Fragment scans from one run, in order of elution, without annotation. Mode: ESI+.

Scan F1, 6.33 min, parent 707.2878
90.9778 9
149.9690 10
233.1171 9
243.1061 15
259.2074 9
289.1786 9
339.1520 9
364.7882 10
365.1371 100
366.1374 37
369.3532 10
524.7224 9
537.2982 11
571.8453 9
587.4070 18
635.3953 10
663.4574 11
705.3848 10

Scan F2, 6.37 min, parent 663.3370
173.1482 20
175.0376 27
201.8900 21
255.9802 20
292.9108 26
315.1537 29
351.3345 21
357.7908 22
503.2516 28
518.7893 21
519.3195 24
519.7274 25
543.3809 37
555.8594 21
571.5600 20
583.3840 27
616.3984 22
663.3373 100

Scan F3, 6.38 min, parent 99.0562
88.3582 12
99.0551 100

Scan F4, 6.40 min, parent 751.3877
142.9390 28
221.0638 24
227.1224 25
229.2013 28
367.2044 23
373.1855 23
378.3285 25
405.8243 29
449.3716 25
547.2838 24
620.6128 39
636.8502 28
640.8013 25
692.5709 34
731.4302 26
741.3609 30
748.9127 26
751.3836 100

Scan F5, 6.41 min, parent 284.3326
80.9472 14
95.0810 17
103.0855 12
175.1037 11
186.2042 5
198.9846 7
207.0178 9
228.2182 16
247.2297 15
258.8878 11
260.1245 12
282.1871 7
284.3323 100

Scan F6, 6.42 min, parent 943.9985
322.2768 34
335.1457 31
339.1554 30
371.1679 33
385.1722 39
569.2432 34
571.3520 37
619.3412 33
754.4158 29
778.2938 32
781.8044 31
816.9473 39
838.6111 39
858.0340 31
861.7783 32
896.1829 32
915.0962 30
943.9894 100

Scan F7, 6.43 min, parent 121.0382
120.0168 100
121.0124 64
121.0346 92
121.0780 66

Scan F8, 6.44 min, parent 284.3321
121.0999 9
128.9468 5
139.1107 10
162.8942 8
163.1533 12
199.2343 10
201.1619 10
212.9227 13
226.2124 10
245.1482 6
249.2194 15
252.1290 12
258.2480 7
260.1693 16
261.9818 8
269.9771 15
282.1603 12
284.3312 100

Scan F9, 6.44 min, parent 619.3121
161.9716 17
183.1123 16
219.1049 15
226.9639 15
250.1842 17
265.1687 15
272.1940 18
309.1245 15
339.1333 16
375.2020 16
419.9568 20
450.9673 15
499.3705 16
554.6793 20
595.2670 16
599.3988 15
615.9798 18
619.3082 100

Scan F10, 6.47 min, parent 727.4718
243.1622 22
301.2651 18
337.2056 26
433.7585 20
447.8637 18
463.2470 19
592.0924 23
608.2784 18
671.4736 23
675.8821 17
705.5439 20
711.1707 28
723.8874 17
724.4172 17
724.7759 19
725.8633 17
725.9062 21
727.4659 100

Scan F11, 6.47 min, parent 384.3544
140.0646 42
214.1777 35
234.8483 59
270.9254 26
279.8596 32
295.2098 57
298.1834 51
299.9995 49
301.1546 51
303.1944 48
303.3052 100
315.9064 53
324.3264 43
338.3391 41
339.3382 47
340.3428 36
369.2197 60
382.3976 35

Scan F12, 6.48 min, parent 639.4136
118.0938 8
133.0850 18
144.0826 10
146.0950 8
181.0991 10
227.1523 9
254.1379 8
333.1636 8
391.1942 8
415.1889 8
532.1932 9
561.3871 13
616.2917 9
621.6040 9
627.0157 8
634.9492 8
637.6182 9
639.4070 100

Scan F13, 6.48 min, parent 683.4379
80.9506 10
175.1087 13
193.0671 11
269.1211 14
286.1797 12
303.1368 13
331.1555 11
359.0485 13
448.2591 14
481.2690 11
527.9758 15
648.7248 10
657.7118 15
660.7758 10
668.7959 11
677.9515 12
681.4463 12
683.4330 100

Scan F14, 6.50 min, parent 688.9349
205.1444 29
311.3029 24
314.2328 35
321.8193 26
371.2707 29
392.8717 30
413.2864 30
448.3854 26
554.4068 27
608.7391 28
677.2681 26
685.4389 31
685.9134 29
685.9545 25
686.4423 28
686.9295 30
687.1328 26
688.9274 100

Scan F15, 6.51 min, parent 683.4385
213.1082 10
246.1173 9
259.1242 8
331.1665 8
463.2468 15
496.3379 11
554.9973 12
572.2785 9
578.8583 10
597.3183 20
605.4388 11
645.8964 8
646.9280 13
648.5529 9
659.0951 9
681.3687 9
681.4178 11
683.4302 100

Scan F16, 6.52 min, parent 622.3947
117.0953 27
133.0875 19
156.9934 18
169.1932 18
201.1448 19
257.1367 24
257.2738 18
376.2000 24
419.3207 19
578.3847 20
596.6112 20
599.0086 19
611.9036 19
612.5483 24
619.2938 21
619.4127 21
620.4249 21
622.3904 100

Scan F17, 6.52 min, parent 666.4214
89.0626 19
139.1410 19
158.9682 15
181.1554 13
249.1626 15
283.2133 23
460.2552 18
480.8025 15
600.3967 19
631.8510 14
634.4484 14
640.3232 16
650.3470 13
659.8254 14
663.3345 24
663.3972 18
664.2520 16
666.4152 100

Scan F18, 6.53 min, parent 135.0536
77.4620 24
81.8531 21
97.5185 27
135.0514 100

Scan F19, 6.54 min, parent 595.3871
179.1079 5
226.9544 7
271.1837 6
276.1253 5
277.1574 5
301.1473 7
371.0980 5
392.3237 5
430.2442 6
469.2328 5
488.3586 6
509.2766 8
525.2781 5
580.3948 6
586.3804 5
590.3797 5
592.8033 7
595.3810 100

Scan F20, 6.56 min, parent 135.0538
79.7845 30
105.8662 24
135.0533 100

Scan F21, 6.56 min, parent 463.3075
107.9658 8
165.1225 9
199.0922 8
201.0684 11
223.1295 10
256.9037 8
281.1983 8
290.2108 8
339.1692 8
353.1708 13
365.2896 10
385.1882 8
397.1524 9
397.1794 8
420.3187 8
433.1961 8
454.7585 10
463.3020 100

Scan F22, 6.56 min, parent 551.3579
89.0775 10
125.1357 10
156.9833 9
215.0869 8
227.1192 8
249.1152 7
250.1774 8
280.1487 7
287.1561 8
317.1870 9
333.1815 8
383.1947 8
427.2215 8
465.2604 9
466.2477 8
521.9104 8
549.3557 8
551.3577 100

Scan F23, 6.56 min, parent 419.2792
113.0587 13
135.0471 16
142.9413 13
241.8795 17
251.8790 12
264.9091 14
271.1902 13
281.8257 13
293.1354 11
316.2172 11
354.2107 11
377.1917 13
395.1754 29
399.1923 11
413.1778 13
417.1402 13
417.2580 12
419.2778 100

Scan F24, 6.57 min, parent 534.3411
177.1130 11
185.0792 11
196.0882 11
226.9514 12
265.8065 12
318.9178 10
338.2285 11
388.9039 13
433.3355 10
452.9154 10
484.1439 10
510.9547 11
516.2914 10
523.3583 12
531.0051 10
532.3029 12
532.3672 13
534.3359 100

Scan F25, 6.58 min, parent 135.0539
114.1356 25
114.7122 17
135.0528 100

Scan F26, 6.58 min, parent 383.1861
114.0931 10
142.9370 21
184.1200 8
228.0135 8
268.0879 13
282.2718 10
283.7523 8
305.2061 10
315.2243 11
331.1989 9
336.3221 9
341.2127 18
345.2326 9
359.2338 11
366.3550 10
381.2003 9
381.2586 8
383.1862 100

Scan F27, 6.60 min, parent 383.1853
130.0828 6
142.9405 6
156.1372 5
185.0336 5
195.1341 5
250.1774 5
271.1673 7
325.2499 5
336.3292 6
338.3422 15
339.3495 6
339.7776 8
342.2125 6
343.3356 5
361.2450 6
364.3134 5
380.7576 6
383.1865 100

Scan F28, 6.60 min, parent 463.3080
158.9581 13
189.0561 9
233.0775 11
294.0556 10
314.7971 10
324.0709 13
333.1888 9
353.1709 9
377.1956 10
381.2778 13
385.1712 10
397.1881 9
398.1876 10
403.2039 11
420.1842 11
433.2072 12
459.2995 10
463.3024 100

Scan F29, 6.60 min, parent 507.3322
121.0996 8
142.0439 7
144.0849 9
202.8463 9
232.0918 8
267.2254 7
269.0003 7
353.1784 8
381.2118 8
385.1751 9
421.2145 8
427.3038 8
437.3567 11
475.7956 8
501.3310 8
505.3051 8
505.3379 7
507.3294 100

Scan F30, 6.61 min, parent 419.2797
134.1104 14
217.1130 15
240.2646 11
245.0823 16
251.1977 14
275.1975 13
289.2112 18
308.2608 11
336.8583 13
337.9872 15
353.1712 11
371.2015 12
376.3077 11
381.3749 14
395.1796 11
417.2125 12
417.2865 12
419.2749 100

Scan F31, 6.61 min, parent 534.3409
89.0584 35
133.0851 15
147.0412 14
199.1244 22
226.9454 14
305.1365 19
331.1698 19
365.1756 21
383.1987 14
395.1613 14
423.2679 19
481.4128 18
489.2469 22
513.9533 15
523.8342 19
531.8497 15
532.3854 36
534.3353 100

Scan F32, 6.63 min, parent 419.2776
97.0280 17
253.1810 18
271.1933 20
280.8381 19
287.1795 18
297.2083 17
317.0593 20
321.3874 19
332.8765 19
350.1831 18
364.8524 18
376.3256 24
382.8948 20
395.1876 33
416.3711 17
417.2984 25
417.3431 17
419.2806 100

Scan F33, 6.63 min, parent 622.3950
99.0880 80
175.0927 64
233.0622 67
273.1818 62
294.1611 79
299.0523 64
338.2320 87
341.1498 61
383.1673 59
469.2455 61
511.7460 61
556.3419 62
585.3642 72
586.3414 85
611.0616 84
619.4365 100
620.3888 97
620.4217 61

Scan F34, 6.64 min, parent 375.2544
136.0450 16
151.0986 17
221.0457 9
250.1710 14
258.8806 12
262.1646 15
263.1219 7
264.1261 14
314.0492 17
315.9200 9
334.2386 14
367.2154 18
373.1773 10
373.2157 17
373.2618 12
375.2496 100

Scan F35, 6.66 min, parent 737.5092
90.9796 71
213.1919 51
226.9601 56
257.1935 93
284.2646 57
301.8514 100
377.1526 57
383.1787 59
394.6944 73
406.3324 54
410.8390 51
435.2001 59
493.3371 49
523.3738 51
535.1649 54
627.4379 66
688.3885 57
692.9987 54

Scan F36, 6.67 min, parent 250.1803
114.9912 4
121.1017 27
127.0788 33
183.1872 28
198.9279 16
250.1780 100

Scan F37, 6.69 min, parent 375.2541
155.0703 21
169.1903 14
236.1725 8
249.1214 18
271.2261 32
276.7634 27
281.9123 8
294.2259 37
305.8698 25
308.9104 25
362.3569 43
369.2686 25
373.1704 34
375.2496 100

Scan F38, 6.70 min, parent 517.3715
157.0804 7
185.1007 7
252.1378 8
316.1781 9
333.7989 9
334.8862 8
402.1900 9
406.9624 8
450.0289 9
451.2787 7
474.1699 7
482.1634 8
487.8047 7
492.2426 8
495.2433 7
497.2371 7
506.7776 10
517.3701 100

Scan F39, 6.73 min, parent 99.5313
98.1124 47
99.0574 100

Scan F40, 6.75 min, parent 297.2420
93.0688 86
103.0791 75
151.1672 100
212.1596 53
232.9256 79
247.0789 49
250.9392 54
257.1587 54
262.9510 70
294.8335 21

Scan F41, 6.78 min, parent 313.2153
93.0728 21
99.1199 20
135.0427 12
143.9968 20
145.1183 13
187.0898 16
211.0663 9
211.1732 5
220.9190 22
223.1416 5
271.1349 10
273.8566 12
288.9116 6
290.2451 12
297.0511 21
313.2119 100

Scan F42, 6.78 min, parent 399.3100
81.0670 20
142.9795 19
187.1496 21
198.9675 17
259.1531 18
269.8624 15
281.2406 18
281.2854 14
297.1265 25
311.2905 47
311.7173 12
319.3020 15
335.3054 27
352.3196 27
377.7099 16
397.1714 26
397.2758 18
399.3057 100

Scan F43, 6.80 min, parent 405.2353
89.0571 19
113.1352 20
138.9772 18
185.0879 19
203.1075 19
256.2737 18
296.1850 16
299.8932 16
310.2658 16
325.2329 19
325.2702 100
326.2739 33
327.2784 28
353.2131 14
365.1919 15
382.4721 18
387.2831 19
403.3209 21

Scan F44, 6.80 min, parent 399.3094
109.1099 32
114.0913 30
159.1994 10
190.0040 11
242.2950 27
281.2463 36
311.2932 34
317.1986 24
333.9054 20
354.2904 28
354.8709 22
376.2934 29
397.1854 17
397.2646 20
397.6532 15
399.3049 100

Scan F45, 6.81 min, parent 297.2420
95.0829 7
97.9473 7
135.0520 7
141.0550 7
147.1186 5
214.9123 7
225.9014 5
228.9607 8
233.2298 7
235.2387 5
242.2854 7
257.2485 9
261.2354 7
262.7065 5
282.2792 6
285.1044 10
295.1758 6
297.2424 100

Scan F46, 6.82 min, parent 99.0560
92.3757 5
99.0562 100

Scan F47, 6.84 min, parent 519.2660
111.0796 5
133.0898 5
163.0920 5
283.2666 6
297.1605 6
309.1729 8
355.1884 7
361.1544 6
416.1376 5
433.1541 28
434.1536 8
458.8309 6
498.5022 6
509.0101 6
516.2465 6
517.3659 65
517.4583 9
519.2639 100

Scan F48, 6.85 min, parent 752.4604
109.9735 17
288.9182 19
305.1643 17
308.2713 20
321.1274 27
367.1890 24
427.2261 24
455.3187 17
572.1021 21
593.7772 21
597.3786 18
708.9070 22
728.0773 18
735.8310 25
748.7001 17
749.6581 22
750.0067 18
752.4568 100

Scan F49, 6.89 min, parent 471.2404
150.0642 18
195.0650 16
195.1261 17
241.0857 18
297.6926 15
307.8494 21
315.1894 16
335.3165 20
346.9053 27
347.2647 18
360.8866 23
378.1238 24
391.2794 18
427.2042 22
431.7810 21
455.3066 19
469.2422 20
471.2379 100

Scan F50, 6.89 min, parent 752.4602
205.1447 12
226.9518 15
265.1621 11
283.2570 10
327.0751 12
349.1835 11
360.1162 12
382.2188 11
471.2499 10
481.2565 13
501.2064 11
545.7499 10
579.7108 10
730.1566 11
745.8033 12
749.9810 17
750.9503 10
752.4497 100

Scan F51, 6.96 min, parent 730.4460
89.0628 18
133.0833 17
142.9037 19
155.0709 20
215.1489 21
219.1258 18
283.2631 29
284.2606 24
288.1691 20
313.1682 19
398.0660 23
399.1898 19
464.3145 21
661.9081 20
665.4280 18
727.4321 22
727.9349 21
730.4419 100

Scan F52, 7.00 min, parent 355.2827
93.0650 27
97.0301 20
111.1195 23
123.1170 26
135.1212 27
151.1429 23
177.1649 22
187.1060 19
254.2933 20
285.1779 20
294.2706 27
313.2887 25
315.1643 21
331.3054 22
332.3473 20
353.1679 42
353.2683 29
355.2786 100

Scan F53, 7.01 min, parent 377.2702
128.9557 79
133.9746 54
203.1467 90
207.2092 66
242.7714 100
254.8804 29
281.0184 72
295.2609 79
311.3029 77
330.2802 64
336.2966 46
359.0259 29
375.3093 74
375.3709 43
375.7525 28

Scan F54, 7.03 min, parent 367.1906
184.0718 22
218.1669 3
224.8864 23
240.9315 26
251.1542 19
279.1716 22
297.1784 22
303.2987 16
313.1908 16
337.0453 19
350.3369 20
365.1385 41
365.1842 23
367.1939 100

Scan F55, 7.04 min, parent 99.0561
75.1412 20
90.5271 26
99.0544 100

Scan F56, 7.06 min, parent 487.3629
152.9456 15
255.2239 9
299.2150 15
336.8847 13
350.1694 11
362.1802 17
372.8135 12
380.1921 23
388.1836 14
389.2462 11
401.0831 13
407.7785 17
446.2032 15
449.1025 15
461.2741 19
476.9123 11
485.7175 22
487.3608 100

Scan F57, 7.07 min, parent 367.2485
162.9929 22
173.0094 20
174.9928 15
202.1500 19
223.2127 22
231.1292 27
311.1237 22
321.1665 22
321.3234 19
339.1289 17
339.8655 19
347.1789 17
355.0796 17
363.1602 12
365.1360 38
365.2760 19
365.3276 20
367.2456 100

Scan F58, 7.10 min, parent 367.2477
145.1251 14
156.9830 10
185.0113 10
201.1443 14
297.1772 13
301.2125 8
317.9166 9
321.1661 10
324.2530 15
324.8872 9
333.3190 11
342.1605 11
351.3040 12
351.3301 10
365.1397 14
365.2621 31
365.7378 16
367.2452 100

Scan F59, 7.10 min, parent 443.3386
89.0605 95
151.1499 55
225.2256 59
241.1868 52
273.1651 53
299.2860 53
313.2001 59
313.2247 61
347.3229 58
356.8841 58
361.2634 53
373.2769 100
379.3728 69
394.2637 72
397.1875 55
411.2543 61
412.7440 94
441.2142 59

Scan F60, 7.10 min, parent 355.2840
129.0774 19
143.0862 18
162.9368 17
261.2281 18
275.2367 16
285.1797 20
286.9164 16
288.9312 15
303.2109 18
329.4018 14
331.3018 28
332.3062 16
333.1702 14
335.1334 18
337.2887 14
353.1517 16
353.2863 20
355.2814 100

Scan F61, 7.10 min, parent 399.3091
154.0959 7
263.1313 6
276.2043 10
284.0936 5
321.1910 4
343.1840 6
347.1858 8
364.2142 11
374.1342 6
393.1982 7
397.1815 17
397.2044 11
397.2436 9
399.3074 100

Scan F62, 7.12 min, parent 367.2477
102.0660 25
128.9489 17
142.9405 36
158.9782 15
173.0148 20
194.1242 21
212.1279 20
223.1356 15
240.2277 19
286.1864 20
291.2657 16
300.1888 21
324.3269 21
328.2772 18
339.2207 20
347.3051 18
365.1311 45
367.2447 100

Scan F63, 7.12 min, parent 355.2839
99.0644 9
123.1194 10
164.9949 12
199.1947 16
216.9168 10
263.2319 9
273.1755 8
285.1746 12
286.9541 11
300.0579 10
302.8618 10
313.2957 12
331.3023 24
332.2964 8
336.3039 9
337.2664 10
353.1786 14
355.2814 100

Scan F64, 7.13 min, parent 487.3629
101.0578 20
103.0469 25
107.9618 21
125.0958 21
131.0738 18
212.9281 19
274.7853 16
298.6917 17
322.1013 17
379.2419 26
385.1675 15
391.3633 18
397.2082 14
408.7744 24
445.2576 21
448.2422 22
485.2477 24
487.3595 100

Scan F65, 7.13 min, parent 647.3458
177.1728 20
221.1199 18
228.1486 18
265.1909 20
293.9636 17
304.1508 16
317.2261 16
406.3252 17
485.3704 16
512.8044 14
527.3989 16
567.3787 20
602.3425 19
614.4249 15
614.8920 20
627.1154 25
627.4142 15
647.3403 100

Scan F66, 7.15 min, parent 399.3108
107.0647 6
133.0876 8
142.9394 9
154.8056 7
180.1770 7
257.1877 11
269.2289 5
271.1381 7
285.2352 6
299.2696 6
317.2546 4
317.3077 9
331.1592 8
351.2191 6
357.3059 4
397.1922 26
399.3058 100

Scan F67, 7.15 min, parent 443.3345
140.9534 11
154.0987 15
156.1050 12
179.0655 15
243.1714 9
247.0855 8
257.1877 14
283.1430 14
288.9251 14
290.0655 10
293.7115 13
302.1010 9
335.2289 15
361.2718 14
397.1925 18
441.2271 9
441.3333 12
443.3346 100

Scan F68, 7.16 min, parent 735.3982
103.0712 22
133.0853 26
267.1249 24
273.1786 21
276.1587 30
312.1458 32
406.3374 28
419.3045 25
515.2712 24
599.3494 34
616.4531 34
649.3129 23
670.3247 22
699.4183 28
701.3553 34
731.4788 24
731.7801 23
735.3929 100

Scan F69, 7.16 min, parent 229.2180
83.0469 23
103.0717 54
115.0788 27
125.1092 26
131.1079 23
135.9501 24
145.1278 32
145.9340 27
151.1184 35
175.0613 27
188.0894 23
193.1777 29
208.1321 35
211.8528 25
214.1226 26
217.1278 24
217.9697 29
229.2189 100

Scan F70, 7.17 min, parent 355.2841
77.0041 15
85.1058 12
139.1281 13
261.2640 12
283.2735 13
289.2463 13
313.2892 22
315.2032 12
331.2460 12
331.3013 19
332.3020 15
338.3369 13
349.3095 17
353.1561 16
353.1861 14
353.2688 31
353.3244 12
355.2794 100

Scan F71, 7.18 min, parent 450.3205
172.9912 28
205.1131 19
282.2835 24
286.1797 33
295.2472 25
303.1873 37
313.2184 24
360.3143 51
361.3246 33
367.2425 22
385.2222 24
392.2768 29
397.2241 22
406.8185 25
444.8129 27
448.1707 31
448.2880 36
450.3166 100

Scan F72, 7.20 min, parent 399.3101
107.0657 21
149.0183 18
165.0563 15
239.0947 12
255.2871 23
262.9223 12
264.1654 12
268.0782 20
268.1042 15
359.3201 19
383.0278 19
383.2458 17
383.8340 18
384.3289 14
397.1945 21
397.2559 16
397.2916 13
399.3089 100

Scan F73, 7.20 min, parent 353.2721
95.0111 42
100.0746 84
111.0860 41
123.1181 49
135.9873 43
149.1519 50
166.0979 45
176.9003 43
232.0405 39
245.2351 48
261.2609 42
272.2429 38
285.1915 43
303.1320 56
313.2833 47
331.2208 44
338.3407 100
351.3123 49

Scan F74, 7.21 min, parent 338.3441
83.0886 13
97.1006 13
125.0958 15
125.1292 14
135.0518 13
139.1504 14
170.1568 28
205.1900 13
222.2304 21
232.8560 22
254.2457 16
261.2093 20
268.2702 28
280.1755 14
308.3413 16
311.1836 16
321.3165 16
338.3445 100

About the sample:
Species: Homo sapiens
Mass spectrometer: maXis
Study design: Skin molecules were sampled by swabbing the hands of volunteers and their mobile phones to test whether traces of a person can be detected on objects. Runs cover several hand samples per volunteer plus one phone sample.
Run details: extract: ethanol-water (1:1); clinical group: healthy; material: hand skin swab; method: C18 reverse phase, ESI positive, maXis
Title: Trace detection of skin molecules on objects Volunteers 1-11 MS/MS Data
Keywords: proteomics
